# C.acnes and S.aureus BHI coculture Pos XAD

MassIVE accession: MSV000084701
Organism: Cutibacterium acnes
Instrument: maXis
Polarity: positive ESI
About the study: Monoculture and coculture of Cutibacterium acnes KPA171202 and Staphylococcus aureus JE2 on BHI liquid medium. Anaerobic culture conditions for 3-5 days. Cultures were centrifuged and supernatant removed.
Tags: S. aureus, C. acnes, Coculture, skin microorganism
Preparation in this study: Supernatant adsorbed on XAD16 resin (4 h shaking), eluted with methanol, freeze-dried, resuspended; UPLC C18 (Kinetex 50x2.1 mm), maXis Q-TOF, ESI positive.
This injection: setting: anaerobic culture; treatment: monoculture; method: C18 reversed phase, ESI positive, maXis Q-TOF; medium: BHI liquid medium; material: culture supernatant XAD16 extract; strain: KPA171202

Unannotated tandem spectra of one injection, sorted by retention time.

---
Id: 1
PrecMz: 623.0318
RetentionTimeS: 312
x: [623.0324, 540.0055, 477.9886, 558.0172, 393.9705, 475.9940, 455.9877, 413.9778, 415.9708, 331.9537, 541.0093, 229.1551, 351.9599, 183.1506, 457.9833, 171.1503, 289.9443, 199.1441, 197.1293, 211.1448, 353.9571, 290.9277, 287.9486, 373.9632, 269.9371, 291.9377, 478.9866]
intensity: [100, 98, 36, 33, 23, 21, 19, 13, 13, 11, 10, 9, 7, 6, 6, 6, 6, 5, 5, 5, 5, 4, 4, 4, 4, 4, 4]

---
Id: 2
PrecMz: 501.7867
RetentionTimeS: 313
x: [229.1548, 185.1654, 383.2282, 217.1338, 245.1292, 213.1603, 136.0768, 286.1758, 155.0826, 399.2020, 230.1579, 261.1230, 233.1301, 120.0825, 384.2317, 408.1926, 218.1370, 186.1682, 211.1437, 183.1493, 127.0880, 246.1311, 337.2234, 376.2227, 214.1638, 268.1670, 287.1784, 302.1495]
intensity: [100, 47, 45, 40, 34, 33, 30, 26, 21, 16, 14, 13, 9, 9, 9, 7, 7, 6, 6, 6, 5, 5, 5, 5, 5, 5, 5, 5]

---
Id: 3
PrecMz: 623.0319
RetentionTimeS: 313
x: [623.0326, 540.0063, 477.9886, 558.0168, 393.9703, 475.9923, 455.9873, 415.9730, 541.0085, 413.9759, 331.9543, 351.9594, 289.9431, 199.1444, 457.9816, 229.1553, 353.9562, 269.9381, 171.1503, 329.9569]
intensity: [100, 95, 34, 31, 20, 19, 15, 13, 13, 10, 9, 8, 6, 5, 4, 4, 4, 4, 4, 4]

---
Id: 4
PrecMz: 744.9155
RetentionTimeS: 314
x: [229.1548, 437.2020, 169.1348, 409.2071, 338.1340, 550.2869, 438.2054, 230.1582, 624.8780, 686.3984, 625.3771, 197.1284, 607.3093, 410.2107, 551.2897, 526.8178, 310.2122, 530.2944, 527.3168, 687.4019, 339.1368, 522.2914, 625.8793, 367.2333, 170.1372, 441.3073, 441.7641, 608.3139]
intensity: [100, 69, 42, 36, 31, 23, 16, 14, 12, 12, 11, 10, 9, 9, 7, 6, 6, 5, 5, 5, 5, 4, 4, 4, 4, 4, 4, 3]

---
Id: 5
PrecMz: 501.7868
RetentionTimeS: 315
x: [229.1550, 185.1653, 383.2287, 136.0768, 217.1336, 213.1595, 245.1283, 286.1761, 155.0830, 399.2028, 230.1592, 261.1231, 384.2309, 233.1293, 120.0831, 183.1498, 408.1904, 127.0876, 302.1502, 246.1312, 218.1385, 337.2210, 186.1681, 388.1855, 376.2228, 287.1779, 400.2049, 358.2138]
intensity: [100, 48, 35, 35, 34, 31, 29, 26, 22, 17, 13, 13, 9, 9, 8, 8, 7, 7, 6, 6, 6, 6, 5, 5, 5, 5, 5, 4]

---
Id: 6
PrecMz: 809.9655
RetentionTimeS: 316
x: [360.1909, 361.1951, 263.1389, 638.3514, 459.2580, 362.1963, 200.1402, 228.1338, 264.1412]
intensity: [100, 23, 16, 4, 4, 3, 3, 3, 3]

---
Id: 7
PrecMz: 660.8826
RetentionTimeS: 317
x: [344.1810, 227.1028, 296.1964, 583.3234, 197.1290, 199.1077, 345.1838, 395.2645, 229.1177, 455.2643, 342.1814, 169.1345, 584.3273, 247.1276, 492.3168, 326.1713, 245.1212, 454.2273, 367.2688, 555.3311, 472.2889, 228.1057, 297.1988, 427.2675, 295.1883, 242.1498, 486.2684, 396.2687]
intensity: [100, 53, 34, 32, 24, 23, 19, 18, 16, 14, 11, 11, 10, 9, 7, 6, 6, 6, 6, 6, 6, 5, 5, 5, 5, 5, 4, 4]

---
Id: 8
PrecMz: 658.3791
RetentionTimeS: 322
x: [245.1142, 332.1452, 583.3229, 455.2638, 342.1809, 584.3271, 246.1170, 344.1825, 472.2914, 229.1556, 211.1462, 638.3560, 120.0821, 197.1287, 227.1031, 486.2723, 427.2705, 655.3878, 456.2666, 333.1478, 185.0937, 169.1339, 183.1506, 296.1983, 343.1862, 148.0603, 217.1336, 308.1961]
intensity: [100, 34, 33, 18, 18, 12, 12, 9, 8, 8, 8, 8, 8, 8, 8, 7, 7, 7, 6, 6, 6, 6, 6, 5, 5, 5, 5, 4]

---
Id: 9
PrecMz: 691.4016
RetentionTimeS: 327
x: [215.1393, 344.1808, 583.3232, 272.1602, 478.2651, 227.1031, 393.2495, 421.2439, 584.3256, 199.1080, 455.2621, 342.1806, 385.2439, 280.1660, 155.0837, 479.2680, 345.1812, 472.2912, 245.1264, 422.2458, 229.1524, 211.1448, 308.1624, 183.1496, 229.1176, 486.2704, 394.2529, 427.2677]
intensity: [100, 84, 69, 66, 63, 45, 43, 31, 30, 29, 28, 25, 23, 19, 19, 19, 17, 14, 13, 12, 12, 12, 11, 11, 11, 11, 10, 10]

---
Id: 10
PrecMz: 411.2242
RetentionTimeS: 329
x: [169.1347, 215.1392, 197.1287, 367.2329, 195.0770, 338.1337, 272.1601, 167.0818, 213.0871, 155.0829, 241.0825, 409.2070, 127.0878, 310.2115, 170.1373, 216.1424, 254.1511, 368.2363, 198.1311, 129.0673, 339.2391, 226.1549, 102.0574, 391.1967, 292.1294, 385.2449, 339.1386, 320.1244]
intensity: [100, 82, 52, 40, 33, 29, 26, 26, 23, 19, 18, 14, 13, 11, 11, 9, 9, 8, 6, 6, 5, 5, 5, 4, 4, 4, 4, 3]

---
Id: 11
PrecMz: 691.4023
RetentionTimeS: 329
x: [215.1394, 344.1816, 478.2645, 272.1610, 583.3239, 227.1040, 393.2481, 199.1082, 421.2421, 342.1802, 455.2654, 584.3284, 385.2428, 280.1648, 345.1844, 155.0828, 209.0918, 229.1542, 244.1296, 216.1426, 211.1457, 229.1170, 472.2934, 308.1591, 273.1619, 245.1244, 217.1328, 479.2639]
intensity: [100, 88, 57, 56, 56, 39, 30, 29, 25, 23, 22, 22, 19, 18, 15, 14, 13, 13, 12, 12, 12, 11, 11, 10, 10, 9, 9, 9]

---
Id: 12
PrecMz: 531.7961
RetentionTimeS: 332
x: [215.1392, 272.1591, 169.1341, 229.1532, 183.1138, 197.1290, 308.1969, 183.1509, 216.1424, 409.2426, 391.2320, 356.1581, 130.0665, 187.1080, 478.2562, 155.0835, 230.1105, 286.1539, 284.1231, 195.1160, 231.1109, 426.2637, 162.0941, 275.1740, 211.1433, 294.1799, 279.1313, 223.1459]
intensity: [100, 33, 28, 26, 18, 17, 12, 11, 10, 9, 9, 9, 8, 7, 6, 6, 6, 6, 6, 5, 5, 5, 5, 5, 5, 5, 4, 4]

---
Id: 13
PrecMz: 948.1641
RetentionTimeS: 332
x: [344.1818, 274.0922, 204.0870, 383.2295, 583.3251, 227.1032, 245.1135, 926.5021, 584.3256, 186.0765, 345.1831, 292.1025, 627.3535, 229.1570, 495.1819, 342.1812, 945.4874, 230.1114, 244.1298, 455.2593, 200.1390, 275.0934, 213.1245, 927.4938, 404.1341, 341.1827, 454.2277, 126.0532]
intensity: [100, 30, 30, 30, 24, 23, 20, 17, 17, 17, 16, 16, 12, 11, 10, 9, 8, 8, 8, 7, 7, 7, 6, 6, 6, 6, 5, 5]

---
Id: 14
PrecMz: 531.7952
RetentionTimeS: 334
x: [215.1400, 229.1553, 183.1111, 409.2418, 216.1425, 275.1770, 391.2345, 272.1566, 211.1463, 308.1961, 426.2720, 183.1491, 169.1343, 195.1162, 312.1921, 519.2905, 211.1071, 316.1817, 197.1263, 230.1161, 294.1815, 112.1145, 335.2294, 410.2516, 478.2643, 230.1576, 195.0770, 440.2637]
intensity: [100, 33, 20, 11, 10, 10, 9, 9, 9, 8, 7, 7, 7, 7, 6, 6, 5, 5, 5, 5, 4, 4, 4, 4, 4, 3, 3, 3]

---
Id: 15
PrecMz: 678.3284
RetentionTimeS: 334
x: [229.1552, 534.2206, 199.0725, 440.2509, 212.1043, 647.3021, 230.1574, 270.1077, 535.2202, 185.0924, 648.2993, 167.0828, 244.1299, 583.2482, 516.2062, 441.2523, 242.1141, 183.1506, 309.1478, 367.1585, 619.3167, 436.1815, 184.1082, 343.1985, 314.1496, 423.2285, 325.1820, 419.1898]
intensity: [100, 22, 22, 21, 16, 15, 14, 10, 7, 7, 7, 6, 6, 6, 6, 5, 5, 5, 5, 4, 4, 4, 4, 4, 3, 3, 3, 3]

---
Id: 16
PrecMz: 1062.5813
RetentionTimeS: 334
x: [638.3506, 852.4867, 853.4843, 848.4509, 639.3600, 245.1125, 215.1390, 409.2469, 620.3380, 537.3040, 344.1842, 519.2922, 308.1988, 331.1649, 619.3378, 444.2470, 834.4678, 538.3077, 621.3385, 244.1304, 610.3478, 230.1138, 308.1556, 229.1558, 640.3521, 854.4963, 649.3047, 391.2307]
intensity: [100, 90, 48, 36, 36, 35, 31, 27, 25, 24, 20, 20, 17, 15, 14, 14, 13, 13, 13, 12, 12, 12, 12, 12, 12, 12, 11, 10]

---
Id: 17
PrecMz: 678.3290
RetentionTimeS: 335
x: [229.1546, 534.2184, 199.0712, 440.2493, 212.1037, 230.1597, 647.3028, 270.1072, 167.0818, 535.2253, 441.2517, 244.1301, 516.2085, 185.0920, 242.1120, 314.1499, 648.3052, 629.2924, 213.1057, 470.2030, 367.1595, 157.0994, 343.1965, 309.1470, 215.1380, 245.1322, 419.1900, 583.2487]
intensity: [100, 24, 20, 20, 16, 12, 11, 11, 8, 8, 6, 6, 5, 5, 5, 5, 4, 4, 4, 4, 4, 4, 4, 4, 4, 3, 3, 3]

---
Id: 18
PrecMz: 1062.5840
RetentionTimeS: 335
x: [638.3513, 852.4857, 853.4920, 639.3526, 537.3015, 215.1406, 848.4568, 244.1302, 245.1113, 583.3279, 409.2475, 344.1774, 519.2875, 308.1986, 229.1551, 849.4559, 230.1172, 213.1219, 620.3472, 610.3476, 341.1844, 316.1895, 455.2744, 440.2483, 518.3020, 538.3083, 584.3262, 619.3411]
intensity: [100, 72, 36, 31, 30, 28, 28, 27, 22, 22, 21, 21, 20, 19, 18, 16, 16, 15, 14, 14, 11, 11, 11, 11, 10, 10, 9, 9]

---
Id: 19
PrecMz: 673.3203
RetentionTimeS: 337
x: [244.1290, 267.1344, 147.0763, 245.1302, 227.1029, 211.1459, 226.1191, 217.1343, 268.1374, 430.1956, 229.1541, 263.1414, 136.0788, 130.0519, 120.0840, 209.1313, 167.0866, 316.1302]
intensity: [100, 26, 18, 12, 6, 6, 5, 4, 4, 3, 3, 3, 3, 3, 3, 3, 2, 2]

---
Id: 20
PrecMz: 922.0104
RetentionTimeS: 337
x: [922.0110, 229.1547, 437.2074, 344.1801, 244.1269, 371.2264, 245.1167, 583.3143, 197.1296, 227.1046, 230.1158, 789.9764, 314.2039, 215.1408, 217.1337, 409.2090, 360.1919, 527.2753, 169.1319, 173.0950, 455.2578, 187.1072, 342.1771, 484.3180, 226.1209, 434.2032, 213.0900, 274.0928]
intensity: [100, 13, 8, 6, 6, 6, 5, 5, 5, 5, 5, 5, 5, 4, 4, 4, 4, 3, 3, 3, 3, 3, 3, 3, 3, 3, 3, 3]

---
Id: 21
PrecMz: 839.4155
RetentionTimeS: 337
x: [284.1239, 397.2079, 245.1131, 643.3290, 229.1552, 398.2122, 369.2140, 496.2751, 644.3350, 480.2047, 583.3216, 342.1783, 453.2530, 244.1274, 169.1348, 226.1176, 285.1309, 247.1300, 230.1127, 422.2384, 468.2797, 344.1846, 497.2818, 256.1297, 197.1287, 227.1026, 215.1364, 230.1533]
intensity: [100, 69, 66, 55, 31, 23, 23, 22, 20, 20, 17, 14, 14, 14, 13, 12, 11, 11, 10, 10, 10, 10, 9, 9, 9, 8, 8, 7]

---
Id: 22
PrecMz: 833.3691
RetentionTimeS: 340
x: [260.1241, 411.1870, 340.1497, 383.1928, 136.0767, 185.0912, 261.1256, 225.1221, 412.1905, 229.1533, 423.1896, 341.1524, 574.2498, 326.2072, 244.1275, 546.2567, 197.1281, 384.1909, 230.1197, 245.1229, 242.1139, 157.0959, 211.1451, 344.1801, 163.0686, 428.2081, 529.2326]
intensity: [100, 47, 33, 17, 13, 13, 11, 7, 7, 7, 7, 6, 6, 5, 5, 4, 4, 4, 3, 3, 3, 3, 3, 2, 2, 2, 2]

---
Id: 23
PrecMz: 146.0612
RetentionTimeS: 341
x: [118.0663, 117.0588, 119.0705, 128.0495, 103.0596]
intensity: [100, 58, 15, 3, 2]

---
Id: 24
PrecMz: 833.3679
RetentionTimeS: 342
x: [260.1241, 340.1497, 411.1867, 229.1550, 245.1175, 383.1982, 261.1283, 215.1369, 244.1255, 412.1934, 326.2062, 226.1206, 230.1117, 197.1305, 574.2488, 185.0929, 136.0770, 263.1423, 360.1894, 413.1961, 423.1907, 155.0826, 225.1224, 212.1391, 227.1001, 132.1059, 384.1879, 638.3367]
intensity: [100, 44, 29, 22, 13, 11, 11, 11, 11, 11, 11, 11, 10, 10, 9, 8, 8, 8, 8, 7, 7, 6, 6, 6, 5, 5, 5, 5]

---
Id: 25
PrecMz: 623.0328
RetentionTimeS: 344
x: [623.0321, 540.0054, 477.9898, 558.0150, 475.9922, 393.9689, 455.9863, 413.9753, 541.0084, 415.9727, 331.9532, 351.9601, 457.9825, 289.9420, 287.9471, 559.0215, 395.9671, 478.9872, 229.1534, 353.9531, 291.9378, 290.9309, 329.9589, 391.9752]
intensity: [100, 98, 38, 29, 22, 21, 20, 16, 13, 12, 11, 8, 8, 6, 5, 5, 5, 5, 5, 4, 4, 4, 4, 4]

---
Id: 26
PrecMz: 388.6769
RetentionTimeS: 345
x: [203.1029, 197.1285, 136.0771, 340.1496, 225.1241, 198.1321, 185.0929, 204.1048, 341.1535, 159.0775, 312.1553, 137.0808, 229.1168, 187.0700, 141.0666, 383.1944, 226.1280, 366.1670, 207.1125, 300.1564, 294.1440, 119.0504, 129.0667, 261.1230]
intensity: [100, 96, 65, 52, 43, 12, 11, 9, 9, 7, 6, 5, 5, 5, 5, 5, 4, 4, 3, 3, 3, 3, 2, 2]

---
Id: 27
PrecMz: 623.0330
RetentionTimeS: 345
x: [623.0314, 540.0063, 477.9888, 558.0167, 393.9706, 475.9923, 455.9866, 415.9739, 413.9773, 541.0062, 331.9550, 351.9585, 457.9839, 353.9552, 329.9577, 229.1540, 478.9880, 287.9480, 289.9403, 125.9938, 333.9507, 291.9363, 527.1985]
intensity: [100, 97, 35, 29, 23, 22, 18, 14, 12, 12, 9, 8, 7, 7, 5, 5, 5, 4, 4, 4, 4, 4, 3]

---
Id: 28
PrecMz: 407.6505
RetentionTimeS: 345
x: [197.1285, 342.1325, 407.6527, 204.1380, 198.1333, 225.1229, 293.1454, 136.0755, 364.1301, 203.1052, 341.1293, 120.0818, 406.1206, 148.0754, 238.0759, 231.1100, 185.0893, 252.0749, 116.0744, 247.0806, 324.1274, 335.0921, 294.1464, 317.0956, 225.0905, 147.0704, 378.0989, 300.0898]
intensity: [100, 26, 25, 24, 21, 21, 21, 19, 18, 15, 15, 15, 12, 12, 11, 11, 10, 10, 10, 10, 10, 9, 9, 8, 8, 8, 8, 7]

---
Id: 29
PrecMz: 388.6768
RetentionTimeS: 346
x: [203.1032, 197.1291, 136.0766, 340.1497, 225.1239, 185.0928, 198.1332, 341.1530, 137.0808, 159.0772, 187.0701, 204.1063, 229.1192, 312.1549, 226.1275, 383.1953, 294.1439, 141.0676, 119.0512, 366.1667, 129.0674, 184.0781, 207.1132, 106.0506, 257.1126, 233.1283]
intensity: [100, 93, 77, 52, 43, 11, 8, 8, 7, 7, 5, 5, 5, 5, 4, 4, 4, 4, 3, 3, 3, 3, 2, 2, 2, 2]

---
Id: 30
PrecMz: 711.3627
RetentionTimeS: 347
x: [428.2129, 429.2164, 331.1599, 229.1550, 673.3396, 323.1702, 698.3880, 599.3214, 226.1193, 212.1390, 278.1498, 526.2693, 617.3274, 195.1128, 391.2332, 296.1614, 699.3942, 294.1827, 440.2451, 419.2284, 709.3163, 120.0826, 575.2852, 674.3400, 245.1236, 332.1613, 600.3240, 395.2282]
intensity: [100, 23, 22, 20, 19, 19, 16, 11, 10, 10, 9, 9, 8, 8, 7, 7, 7, 7, 7, 6, 6, 5, 5, 4, 4, 4, 4, 4]

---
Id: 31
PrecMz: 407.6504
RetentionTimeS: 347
x: [197.1301, 364.1377, 136.0781, 227.1787, 247.1463, 341.1331, 247.0812, 342.1311, 225.1183, 223.1042, 204.1339, 317.0806, 137.0826, 353.0974, 345.1003, 244.0942, 324.1266, 293.1016, 296.2090, 316.1202, 293.1486, 198.1326, 260.0604, 363.1208, 399.1452, 308.1037, 231.1169, 238.0810]
intensity: [100, 20, 18, 13, 13, 13, 13, 12, 12, 11, 11, 11, 10, 10, 10, 9, 9, 8, 8, 8, 8, 8, 8, 8, 8, 7, 7, 7]

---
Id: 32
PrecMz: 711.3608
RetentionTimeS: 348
x: [428.2133, 331.1606, 229.1552, 429.2172, 323.1714, 673.3408, 698.3872, 709.3194, 226.1202, 391.2316, 599.3140, 526.2690, 674.3394, 617.3317, 419.2261, 278.1474, 195.1120, 212.1403, 440.2474, 296.1631, 411.1883, 534.2199, 395.2266, 575.2845, 120.0819, 294.1797, 259.0917, 268.1660]
intensity: [100, 30, 28, 25, 24, 18, 15, 14, 14, 11, 10, 9, 9, 9, 8, 8, 8, 8, 8, 8, 6, 6, 6, 6, 6, 6, 6, 6]

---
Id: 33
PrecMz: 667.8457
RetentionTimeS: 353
x: [341.1811, 244.1301, 342.1853, 599.3085, 229.1536, 278.1492, 622.0279, 526.2724, 120.0842, 296.1631, 391.2367, 665.3355, 147.0797, 195.1160, 245.1263, 217.1370, 395.2264, 181.0951, 419.2279, 666.3322, 343.1820, 488.2468, 377.2118, 617.3242, 268.1649, 183.1494, 230.1595, 324.1571]
intensity: [100, 58, 16, 10, 10, 10, 9, 9, 6, 6, 6, 6, 5, 5, 5, 5, 4, 4, 4, 4, 4, 4, 4, 4, 3, 3, 3, 3]

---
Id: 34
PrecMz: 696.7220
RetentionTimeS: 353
x: [245.1137, 583.3254, 201.1234, 229.1540, 584.3301, 342.1846, 246.1163, 217.1256, 244.1307, 455.2638, 229.1202, 622.0290, 638.3505, 209.0904, 197.1290, 230.1154, 409.2493, 202.1220, 343.1815, 355.1616, 227.1021, 169.1334, 472.2928, 213.1239, 492.3133, 120.0804, 341.1803, 318.1662]
intensity: [100, 22, 17, 14, 11, 11, 10, 8, 8, 8, 7, 7, 5, 5, 5, 5, 5, 4, 4, 4, 4, 4, 4, 4, 4, 4, 4, 3]

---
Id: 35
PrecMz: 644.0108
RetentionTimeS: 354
x: [532.2440, 229.1583, 462.2362, 244.1309, 349.1490, 533.2450, 136.0761, 644.0122, 266.1159, 351.1988, 389.1793, 245.1210, 435.1842, 183.1510, 302.1682, 412.1920, 215.1400, 167.0824, 398.2166, 227.1001, 326.1721, 417.1721, 350.1537, 230.1607, 155.0813, 263.1334, 280.1364, 187.1040]
intensity: [100, 94, 59, 38, 34, 34, 33, 31, 30, 29, 28, 28, 26, 23, 23, 21, 21, 21, 20, 19, 18, 18, 17, 16, 15, 15, 15, 15]

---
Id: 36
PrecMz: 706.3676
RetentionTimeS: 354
x: [230.1137, 411.2229, 383.2273, 337.2234, 365.2165, 594.3218, 609.3397, 231.1160, 412.2253, 312.1549, 574.2874, 213.0874, 610.3412, 384.2333, 183.1498, 252.1364, 399.2039, 366.2183, 595.3276, 581.3443, 338.2256, 217.1334, 245.1199, 575.2879, 136.0757, 266.1476, 155.0832, 244.1291]
intensity: [100, 41, 28, 24, 21, 17, 14, 12, 12, 10, 9, 8, 7, 7, 6, 6, 5, 5, 5, 5, 5, 5, 5, 4, 4, 3, 3, 3]

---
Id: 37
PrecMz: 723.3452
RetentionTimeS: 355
x: [229.1552, 440.2498, 439.2898, 212.1030, 534.2184, 289.1011, 230.1570, 440.2921, 360.1408, 280.2020, 441.2545, 379.1974, 183.1519, 343.1974, 647.3029, 146.0844, 535.2253, 230.1156, 167.0840, 516.2111, 309.1483, 526.2136, 428.2119, 423.2258, 419.2000, 184.1087, 716.8286, 380.1989]
intensity: [100, 40, 27, 26, 24, 16, 15, 13, 11, 10, 9, 8, 8, 7, 7, 7, 6, 6, 5, 5, 5, 5, 5, 4, 4, 4, 4, 4]

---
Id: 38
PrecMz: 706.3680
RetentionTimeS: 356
x: [230.1137, 411.2225, 365.2159, 383.2291, 337.2225, 594.3220, 609.3373, 231.1171, 366.2230, 312.1585, 245.1145, 574.2866, 213.0863, 229.1539, 384.2322, 183.1493, 595.3276, 412.2293, 644.0142, 294.1443, 136.0778, 252.1346, 399.2015, 610.3468, 133.0607, 244.1270, 440.2507, 338.2254]
intensity: [100, 37, 28, 27, 19, 19, 12, 9, 9, 9, 9, 8, 7, 7, 6, 6, 6, 5, 5, 4, 4, 4, 4, 4, 4, 4, 4, 4]

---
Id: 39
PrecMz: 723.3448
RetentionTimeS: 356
x: [229.1551, 440.2500, 212.1032, 534.2193, 289.1025, 360.1390, 230.1579, 441.2533, 439.2938, 535.2212, 146.0816, 647.3015, 516.2110, 343.1960, 183.1505, 261.1090, 213.1044, 230.1162, 167.0824, 314.1400, 309.1403, 526.2130, 544.2253, 673.2810, 619.3145, 379.1932, 648.3179, 605.2556]
intensity: [100, 35, 26, 17, 16, 16, 13, 11, 7, 6, 6, 6, 5, 5, 5, 5, 4, 4, 4, 4, 4, 4, 4, 4, 3, 3, 3, 3]

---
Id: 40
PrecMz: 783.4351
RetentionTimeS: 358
x: [344.1810, 588.3027, 227.1036, 583.3220, 345.1880, 355.1246, 468.2123, 215.1391, 245.1212, 230.1122, 581.2917, 229.1549, 440.2137, 244.1288, 455.2660, 199.1109, 242.1481, 296.1580, 326.1698, 200.1376, 217.1342, 390.1901, 270.1459, 342.1876, 443.2233, 228.1085, 197.1313, 395.2606]
intensity: [100, 17, 17, 17, 10, 10, 10, 9, 9, 8, 7, 7, 7, 6, 6, 6, 6, 6, 6, 5, 5, 5, 5, 4, 4, 4, 4, 4]

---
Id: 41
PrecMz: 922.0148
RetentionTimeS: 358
x: [922.0110, 296.1239, 187.1088, 395.1927, 229.1565, 314.1294, 230.1123, 413.1964, 599.3002, 583.3162, 245.1089, 345.1855, 718.3762, 297.1275, 227.1027, 215.1391, 217.1277, 367.1920, 396.1909, 789.9872, 508.2696, 284.1241, 584.3358, 428.2119, 588.3029, 226.1166, 344.1773, 213.0895]
intensity: [100, 11, 8, 8, 8, 7, 7, 6, 5, 5, 5, 4, 4, 3, 3, 3, 3, 3, 3, 3, 3, 3, 2, 2, 2, 2, 2, 2]

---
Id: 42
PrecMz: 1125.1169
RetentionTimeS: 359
x: [245.1142, 827.4297, 583.3247, 828.4366, 584.3275, 594.3181, 373.1730, 926.4970, 246.1165, 829.4459, 342.1754, 428.2140, 927.5031, 1032.6179, 487.2729, 595.3316, 365.2209, 455.2618, 638.3363, 639.3564, 486.2536, 830.4402, 229.1513, 230.1151, 585.3360, 456.2648, 472.2909, 891.4866]
intensity: [100, 46, 26, 19, 16, 14, 10, 10, 7, 7, 6, 5, 5, 4, 4, 4, 4, 4, 4, 3, 3, 3, 3, 3, 3, 3, 3, 3]

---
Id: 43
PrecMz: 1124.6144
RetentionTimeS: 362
x: [245.1135, 827.4249, 583.3238, 828.4351, 584.3287, 246.1170, 373.1680, 926.4939, 344.1852, 781.4599, 770.3665, 927.5052, 1122.5847, 829.4214, 769.3467, 1121.6105, 388.1823, 1122.5315, 376.1881, 390.1790, 342.1743, 1121.5557, 594.3211, 455.2589, 204.0944, 1121.4966, 247.1095, 343.1827]
intensity: [100, 72, 47, 47, 21, 19, 16, 15, 14, 14, 13, 13, 12, 11, 11, 10, 10, 9, 9, 9, 8, 8, 8, 8, 8, 8, 8, 8]

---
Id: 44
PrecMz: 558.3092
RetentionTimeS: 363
x: [236.1405, 219.1120, 215.1405, 264.1348, 151.0513, 237.1231, 229.1559, 220.1127, 237.1425, 163.0489, 409.2414, 308.1975, 120.0838, 229.1145, 244.1291, 391.2376, 126.0566, 537.2942, 263.1390, 316.1856, 268.1609, 143.1185, 183.1524, 541.3039, 311.1692, 136.0750, 147.1034, 133.0856]
intensity: [100, 44, 41, 29, 24, 16, 15, 12, 12, 12, 11, 11, 10, 9, 8, 7, 7, 7, 6, 6, 6, 6, 6, 6, 5, 5, 5, 5]

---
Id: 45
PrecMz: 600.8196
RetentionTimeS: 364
x: [383.2275, 229.1547, 411.2228, 245.1283, 247.1168, 312.1546, 286.1770, 217.1324, 384.2281, 211.1436, 183.1482, 230.1592, 155.0799, 294.1447, 275.1138, 136.0762, 185.1660, 530.2948, 365.2211, 235.1436, 326.2065, 263.1404, 399.1994, 261.1227, 244.1314, 360.1901, 120.0841, 412.2319]
intensity: [100, 85, 28, 27, 21, 21, 19, 19, 18, 13, 12, 12, 12, 11, 10, 10, 9, 9, 8, 8, 8, 8, 8, 6, 6, 6, 6, 6]

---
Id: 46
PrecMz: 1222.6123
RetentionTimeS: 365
x: [1222.6156, 383.2270, 628.3472, 627.3480, 583.3412, 827.4344, 440.2494, 229.1529, 574.2902, 204.0865, 355.1584, 384.2336, 183.1496, 376.1937, 245.1152, 926.4968, 215.1353, 455.1990, 213.1187, 790.4102, 769.3541, 773.4274, 629.3528, 296.1293, 358.1898, 770.3531, 470.1955, 638.3589]
intensity: [100, 14, 7, 5, 4, 4, 4, 4, 3, 3, 3, 2, 2, 2, 2, 2, 2, 2, 2, 2, 2, 2, 2, 2, 2, 2, 2, 2]

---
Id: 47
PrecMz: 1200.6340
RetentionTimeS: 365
x: [383.2280, 627.3511, 628.3523, 384.2293, 574.2849, 229.1532, 411.2232, 790.4087, 399.2009, 818.4088, 791.4204, 629.3571, 575.2868, 412.2248, 286.1771, 671.3427, 408.1890, 385.2366, 819.4119, 217.1308, 230.1565, 530.2922, 576.2900, 245.1306, 792.4018, 1200.6461]
intensity: [100, 62, 30, 22, 19, 16, 16, 15, 7, 7, 6, 6, 6, 5, 5, 4, 4, 3, 3, 3, 3, 2, 2, 2, 2, 2]

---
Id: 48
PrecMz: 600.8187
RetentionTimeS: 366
x: [229.1542, 383.2277, 245.1304, 360.1905, 384.2308, 286.1750, 247.1187, 411.2266, 211.1436, 183.1495, 275.1112, 217.1339, 312.1562, 230.1582, 136.0763, 273.1301, 399.2034, 408.1913, 294.1516, 412.2301, 263.1346, 155.0799, 284.1602, 372.1623, 261.1205, 215.1392, 326.2049, 233.1273]
intensity: [100, 85, 28, 26, 25, 23, 23, 22, 22, 22, 20, 16, 15, 14, 12, 11, 11, 10, 10, 9, 8, 8, 8, 8, 8, 7, 7, 7]

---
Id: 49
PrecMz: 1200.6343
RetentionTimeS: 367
x: [383.2284, 627.3479, 384.2292, 628.3540, 574.2883, 411.2271, 790.4088, 229.1542, 245.1129, 244.1285, 337.2203, 791.4171, 575.2936, 252.1325, 399.2032, 583.3257, 818.4236, 685.3954, 408.1820, 215.1437, 440.2418, 428.2116, 344.1957, 550.2985, 230.1565, 569.2762, 365.1953, 769.3556]
intensity: [100, 64, 21, 20, 17, 17, 16, 12, 12, 7, 7, 7, 7, 7, 6, 6, 6, 6, 5, 5, 5, 5, 5, 4, 4, 4, 4, 4]

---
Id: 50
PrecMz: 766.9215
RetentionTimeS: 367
x: [344.1815, 508.2750, 409.2068, 583.3234, 607.3444, 227.1041, 381.2126, 509.2786, 584.3248, 229.1546, 169.1339, 310.1411, 410.2140, 345.1830, 480.2798, 455.2641, 608.3503, 229.1177, 247.1281, 199.1100, 296.1971, 456.2685, 326.1707, 395.2628, 212.1024, 230.1155, 197.1290, 245.1170]
intensity: [100, 96, 84, 54, 40, 29, 28, 24, 23, 20, 20, 20, 19, 18, 18, 14, 14, 13, 9, 8, 8, 7, 7, 7, 7, 6, 6, 6]

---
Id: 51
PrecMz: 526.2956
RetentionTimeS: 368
x: [245.1144, 342.1822, 197.1653, 455.2698, 225.1552, 120.0797, 246.1219, 410.1659, 524.2585, 159.0901, 427.2697, 358.2060, 198.1677, 126.0531, 523.2637, 227.1063, 215.1360, 195.1144, 343.1890, 98.0957, 136.0757, 167.0826, 355.1670, 244.1283, 314.1822, 147.1036, 472.2908, 486.2627]
intensity: [100, 36, 23, 21, 17, 11, 11, 9, 8, 7, 7, 6, 6, 6, 5, 5, 5, 5, 5, 5, 4, 4, 4, 4, 4, 4, 4, 4]
